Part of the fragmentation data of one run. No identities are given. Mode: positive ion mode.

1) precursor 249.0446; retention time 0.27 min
> 70 % at m/z 147.014.
30–70 % at m/z 101.009 / 119.019 / 129.004 / 143.018 / 161.029.
10–30 % at m/z 98.976 / 104.108 / 131.019 / 137.029 / 149.013 / 149.030 / 173.029 / 186.113 / 232.115.
≤ 10 % at m/z 121.017 / 155.020 / 162.031.

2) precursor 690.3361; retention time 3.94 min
> 70 % at m/z 213.123.
10–30 % at m/z 214.125 / 301.127 / 329.118.
≤ 10 % at m/z 116.071 / 120.082 / 136.077 / 147.110 / 187.073 / 201.128 / 203.088 / 283.113 / 347.124 / 394.188 / 424.196 / 460.213 / 478.219 / 687.257.

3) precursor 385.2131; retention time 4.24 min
> 70 % at m/z 220.133.
30–70 % at m/z 149.060 / 237.159.
10–30 % at m/z 121.067 / 221.139.
≤ 10 % at m/z 72.081 / 107.048 / 122.069 / 130.064 / 205.130 / 219.149 / 221.087 / 226.182 / 238.159 / 295.142 / 313.066 / 383.173 / 385.214.

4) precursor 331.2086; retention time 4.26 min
> 70 % at m/z 331.210.
10–30 % at m/z 107.050 / 329.196.
≤ 10 % at m/z 79.057 / 93.072 / 105.071 / 109.102 / 119.084 / 123.042 / 130.068 / 133.105 / 145.104 / 155.087 / 186.100 / 217.125.

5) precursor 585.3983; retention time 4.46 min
> 70 % at m/z 270.181.
30–70 % at m/z 86.098 / 157.097 / 213.160.
10–30 % at m/z 129.104 / 185.165 / 199.179 / 203.140 / 225.158 / 227.175 / 271.184 / 284.198 / 316.225 / 343.166 / 355.269 / 369.250 / 383.268 / 482.330.

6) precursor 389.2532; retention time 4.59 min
> 70 % at m/z 389.252.
≤ 10 % at m/z 121.101 / 143.086 / 147.119 / 159.118 / 163.114 / 197.129 / 198.098 / 342.176 / 353.251.

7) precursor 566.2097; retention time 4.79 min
> 70 % at m/z 445.226.
30–70 % at m/z 525.182 / 543.194.
10–30 % at m/z 427.216 / 446.230 / 463.232 / 544.198 / 564.357.
≤ 10 % at m/z 409.206 / 428.218 / 447.227 / 507.172 / 526.187 / 527.190 / 527.301 / 545.196 / 561.201 / 563.354.

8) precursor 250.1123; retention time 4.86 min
> 70 % at m/z 182.049.
30–70 % at m/z 134.046.
10–30 % at m/z 165.022.
≤ 10 % at m/z 147.065 / 150.001 / 152.053 / 167.024 / 175.004 / 176.108 / 183.052 / 184.045 / 189.117 / 194.049 / 199.065 / 204.136 / 250.113.

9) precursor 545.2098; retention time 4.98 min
> 70 % at m/z 355.263 / 527.197.
30–70 % at m/z 411.219 / 429.232 / 447.241 / 528.205 / 545.210.
10–30 % at m/z 356.265 / 393.208 / 409.182 / 412.227 / 427.195 / 430.237 / 448.245 / 465.251 / 491.180 / 509.187 / 543.332.

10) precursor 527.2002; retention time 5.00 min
> 70 % at m/z 411.221 / 429.233 / 447.244 / 527.200.
30–70 % at m/z 355.264 / 412.226.
10–30 % at m/z 331.083 / 356.267 / 393.212 / 413.269 / 430.237 / 448.246 / 465.253 / 466.257 / 491.177 / 509.186.
≤ 10 % at m/z 394.213 / 415.247.

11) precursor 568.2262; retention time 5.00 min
> 70 % at m/z 527.200.
30–70 % at m/z 411.222 / 429.232 / 447.243 / 528.202 / 545.210.
10–30 % at m/z 393.211 / 412.224 / 430.235 / 448.246 / 465.253 / 491.180 / 509.188 / 546.214.
≤ 10 % at m/z 355.263 / 510.190 / 529.201 / 547.209.

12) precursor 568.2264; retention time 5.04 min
> 70 % at m/z 527.199.
30–70 % at m/z 411.221 / 429.232 / 447.243 / 545.211.
10–30 % at m/z 393.210 / 412.224 / 430.235 / 448.246 / 465.253 / 491.178 / 509.190 / 528.202 / 546.211.
≤ 10 % at m/z 355.264 / 466.256 / 510.194 / 529.200.

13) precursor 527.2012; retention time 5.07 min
> 70 % at m/z 411.221 / 429.231 / 447.243 / 527.198.
30–70 % at m/z 355.264.
10–30 % at m/z 331.081 / 356.263 / 393.212 / 412.225 / 413.265 / 430.238 / 445.229 / 448.246 / 465.253 / 509.191 / 525.318.
≤ 10 % at m/z 213.162 / 491.183.

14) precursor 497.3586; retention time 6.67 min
> 70 % at m/z 495.308 / 497.359.
10–30 % at m/z 135.119 / 149.133.
≤ 10 % at m/z 95.087 / 121.104 / 123.118 / 161.130 / 173.130 / 175.146 / 201.165 / 339.273 / 439.359.

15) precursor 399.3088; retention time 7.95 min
> 70 % at m/z 399.308.
10–30 % at m/z 337.207.
≤ 10 % at m/z 338.211.

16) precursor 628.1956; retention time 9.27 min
> 70 % at m/z 355.070.
30–70 % at m/z 223.063 / 225.043 / 285.008 / 299.061 / 356.070 / 359.029.
10–30 % at m/z 73.049 / 224.063 / 281.052 / 300.061 / 357.069 / 371.101.
≤ 10 % at m/z 91.057 / 301.062 / 372.103 / 373.093 / 429.091.

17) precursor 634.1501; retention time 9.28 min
> 70 % at m/z 634.151.
10–30 % at m/z 223.063 / 225.040 / 225.058 / 285.006 / 299.066 / 300.066 / 301.060 / 355.077 / 356.071 / 357.071 / 358.061 / 373.096.
≤ 10 % at m/z 224.065 / 284.047 / 286.010 / 302.049 / 361.022.

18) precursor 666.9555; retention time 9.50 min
> 70 % at m/z 87.046.
30–70 % at m/z 203.126 / 646.437 / 664.428.
10–30 % at m/z 359.211.

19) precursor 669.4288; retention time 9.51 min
> 70 % at m/z 669.432.
10–30 % at m/z 87.045.
≤ 10 % at m/z 646.435 / 646.921.

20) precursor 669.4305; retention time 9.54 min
> 70 % at m/z 669.430.
10–30 % at m/z 87.045.
≤ 10 % at m/z 646.424 / 646.927 / 647.424.

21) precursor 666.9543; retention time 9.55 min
> 70 % at m/z 87.046.
10–30 % at m/z 646.928.

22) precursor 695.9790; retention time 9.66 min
> 70 % at m/z 87.046.
30–70 % at m/z 675.443.
10–30 % at m/z 693.453.

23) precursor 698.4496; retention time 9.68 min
> 70 % at m/z 698.453.
10–30 % at m/z 87.044 / 675.448.
≤ 10 % at m/z 145.087 / 203.130 / 475.297.

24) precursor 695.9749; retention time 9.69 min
> 70 % at m/z 87.046.
10–30 % at m/z 203.126 / 261.165.

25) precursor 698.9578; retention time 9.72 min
> 70 % at m/z 698.955.
10–30 % at m/z 87.044 / 203.127 / 355.067.
≤ 10 % at m/z 158.962 / 226.951 / 675.457.

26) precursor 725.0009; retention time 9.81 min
> 70 % at m/z 87.045.
30–70 % at m/z 175.136.
10–30 % at m/z 81.035 / 203.125 / 351.225 / 409.772 / 496.332 / 505.327 / 533.340 / 563.375 / 704.482 / 704.978.

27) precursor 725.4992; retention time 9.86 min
> 70 % at m/z 87.045 / 725.502.
10–30 % at m/z 88.049 / 117.089 / 203.129 / 350.216 / 438.285 / 704.468.

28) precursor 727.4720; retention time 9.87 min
> 70 % at m/z 727.472.
30–70 % at m/z 725.833.
10–30 % at m/z 87.045 / 725.502.
≤ 10 % at m/z 145.087 / 203.128 / 233.178 / 359.208 / 447.298 / 467.315 / 475.282 / 496.839 / 704.472 / 704.973 / 705.474.

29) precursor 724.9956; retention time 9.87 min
> 70 % at m/z 87.045 / 203.129.
30–70 % at m/z 117.090 / 704.475 / 704.978.
10–30 % at m/z 438.285.

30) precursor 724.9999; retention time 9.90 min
> 70 % at m/z 87.046.
30–70 % at m/z 447.290 / 679.470.
10–30 % at m/z 200.123 / 203.132 / 389.249 / 496.337.

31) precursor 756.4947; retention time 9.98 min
> 70 % at m/z 756.495.
10–30 % at m/z 87.045.
≤ 10 % at m/z 145.086 / 200.118 / 203.124 / 229.141 / 733.502 / 733.981 / 754.515.

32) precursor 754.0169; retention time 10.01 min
> 70 % at m/z 87.046.
10–30 % at m/z 145.084 / 319.208 / 733.997.

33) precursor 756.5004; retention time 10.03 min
> 70 % at m/z 756.496.
10–30 % at m/z 87.045.
≤ 10 % at m/z 203.127 / 733.503 / 733.999 / 754.583.

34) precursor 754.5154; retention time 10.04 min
> 70 % at m/z 87.044.
30–70 % at m/z 203.125.
10–30 % at m/z 117.092 / 734.008.

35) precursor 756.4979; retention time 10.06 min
> 70 % at m/z 756.493.
10–30 % at m/z 87.045.
≤ 10 % at m/z 200.121 / 417.248 / 733.994.

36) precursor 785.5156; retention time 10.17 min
> 70 % at m/z 785.517.
10–30 % at m/z 87.046.
≤ 10 % at m/z 184.887 / 200.122 / 203.128 / 762.519 / 765.489 / 783.042.

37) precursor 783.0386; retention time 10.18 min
> 70 % at m/z 87.046.
30–70 % at m/z 203.126.
10–30 % at m/z 117.089 / 145.085 / 200.120.

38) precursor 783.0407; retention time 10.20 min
> 70 % at m/z 87.045.
30–70 % at m/z 203.128 / 781.184.
10–30 % at m/z 357.068 / 708.458 / 763.028 / 765.505 / 779.518.

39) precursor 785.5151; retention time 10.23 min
> 70 % at m/z 785.517.
10–30 % at m/z 87.046 / 782.185.
≤ 10 % at m/z 117.091 / 203.126 / 783.183.

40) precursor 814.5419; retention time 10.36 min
> 70 % at m/z 814.537.
10–30 % at m/z 87.046.
≤ 10 % at m/z 145.085 / 157.123 / 175.130 / 200.121 / 203.127 / 226.957 / 229.139 / 258.168 / 261.166 / 359.203 / 417.243 / 591.377 / 812.551.

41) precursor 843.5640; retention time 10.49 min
> 70 % at m/z 843.559.
10–30 % at m/z 87.046 / 841.920.
≤ 10 % at m/z 117.094 / 145.083 / 175.134 / 200.122 / 203.126 / 380.234 / 841.076 / 841.585.

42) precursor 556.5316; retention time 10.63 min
> 70 % at m/z 284.294 / 538.520.
30–70 % at m/z 266.284 / 539.522.
10–30 % at m/z 158.966 / 254.250 / 285.295 / 520.506 / 521.514 / 553.847.
≤ 10 % at m/z 80.948 / 90.977 / 216.924 / 267.290 / 302.301 / 540.528 / 553.347 / 556.536.

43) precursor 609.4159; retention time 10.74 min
> 70 % at m/z 609.416.
≤ 10 % at m/z 216.925 / 362.827 / 371.243 / 380.244 / 389.247 / 409.772 / 438.290 / 447.293 / 467.305 / 505.333 / 506.340.

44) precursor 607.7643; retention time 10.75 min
> 70 % at m/z 90.980 / 158.965 / 409.274 / 447.294 / 604.409.
30–70 % at m/z 117.090 / 216.924 / 389.245 / 467.317 / 505.336.

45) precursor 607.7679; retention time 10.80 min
> 70 % at m/z 87.045 / 107.968 / 158.962 / 380.246 / 438.292 / 447.284 / 505.338 / 604.411 / 605.399.
30–70 % at m/z 175.034.

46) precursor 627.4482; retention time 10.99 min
> 70 % at m/z 158.963 / 226.951.
30–70 % at m/z 90.977 / 216.925 / 438.285 / 467.310 / 505.341.
10–30 % at m/z 117.091 / 186.126 / 244.165 / 380.249 / 389.252 / 409.272 / 447.296 / 467.817 / 496.331 / 563.382 / 625.411.

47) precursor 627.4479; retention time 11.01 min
> 70 % at m/z 226.949 / 621.415.
30–70 % at m/z 158.964 / 216.922 / 331.211 / 389.253 / 409.272 / 447.293 / 467.817 / 505.335.
10–30 % at m/z 117.092 / 218.920 / 400.772 / 438.292 / 438.798 / 525.349 / 563.378 / 625.404.

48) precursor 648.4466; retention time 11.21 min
> 70 % at m/z 648.447.
10–30 % at m/z 226.952.
≤ 10 % at m/z 107.967 / 158.965 / 216.923 / 243.943 / 380.247 / 389.255 / 447.297 / 505.332 / 525.352 / 621.428 / 646.426 / 646.935.

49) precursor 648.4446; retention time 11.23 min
> 70 % at m/z 648.444.
10–30 % at m/z 226.952.
≤ 10 % at m/z 117.090 / 158.966 / 164.923 / 175.131 / 186.124 / 313.199 / 342.213 / 380.247 / 389.253 / 409.772 / 438.294 / 467.315 / 505.333 / 621.420 / 646.435 / 646.921.

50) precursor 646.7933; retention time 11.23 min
> 70 % at m/z 87.047 / 389.250 / 409.268 / 447.294 / 563.381 / 621.422.
30–70 % at m/z 117.092 / 175.132 / 226.947 / 313.199 / 351.224 / 371.247 / 380.254 / 438.283 / 438.793 / 496.336 / 505.329 / 554.366.

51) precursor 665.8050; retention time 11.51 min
> 70 % at m/z 226.951.
30–70 % at m/z 158.964.
10–30 % at m/z 87.045 / 90.979 / 389.250 / 409.266 / 447.295 / 467.311 / 505.339 / 554.872 / 621.425 / 663.430.
≤ 10 % at m/z 117.091 / 175.135 / 331.211 / 438.282 / 563.386 / 651.435.

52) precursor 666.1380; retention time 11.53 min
> 70 % at m/z 226.950.
30–70 % at m/z 90.977 / 158.964.
10–30 % at m/z 87.046 / 117.093 / 157.120 / 175.134 / 186.127 / 313.199 / 380.246 / 389.252 / 447.290 / 467.314 / 496.330 / 505.337 / 525.849 / 621.424 / 663.426.

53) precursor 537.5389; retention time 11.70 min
> 70 % at m/z 282.279.
10–30 % at m/z 281.295 / 283.283 / 299.306.
≤ 10 % at m/z 90.975 / 129.988 / 158.964 / 162.995 / 300.307 / 537.536.

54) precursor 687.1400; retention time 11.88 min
> 70 % at m/z 687.139.
≤ 10 % at m/z 87.045 / 117.093 / 175.132 / 313.200 / 371.249 / 380.251 / 389.256 / 409.268 / 409.775 / 438.290 / 447.290 / 505.335 / 563.377 / 621.417 / 622.422 / 679.461 / 685.433.

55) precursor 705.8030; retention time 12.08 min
> 70 % at m/z 226.951 / 705.802.
10–30 % at m/z 87.045 / 90.979 / 158.966.
≤ 10 % at m/z 203.127 / 298.976 / 362.929 / 423.264 / 686.816 / 687.141 / 687.479 / 690.795.

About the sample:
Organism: Mus musculus
Acquired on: maXis
Preparation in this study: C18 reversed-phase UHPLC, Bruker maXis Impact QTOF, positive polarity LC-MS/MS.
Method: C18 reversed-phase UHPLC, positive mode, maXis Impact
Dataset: SEED - Role of type I and type II natural killer T (NKT) cells in NASH (Non-alcoholic steatohepatitis)
Tags: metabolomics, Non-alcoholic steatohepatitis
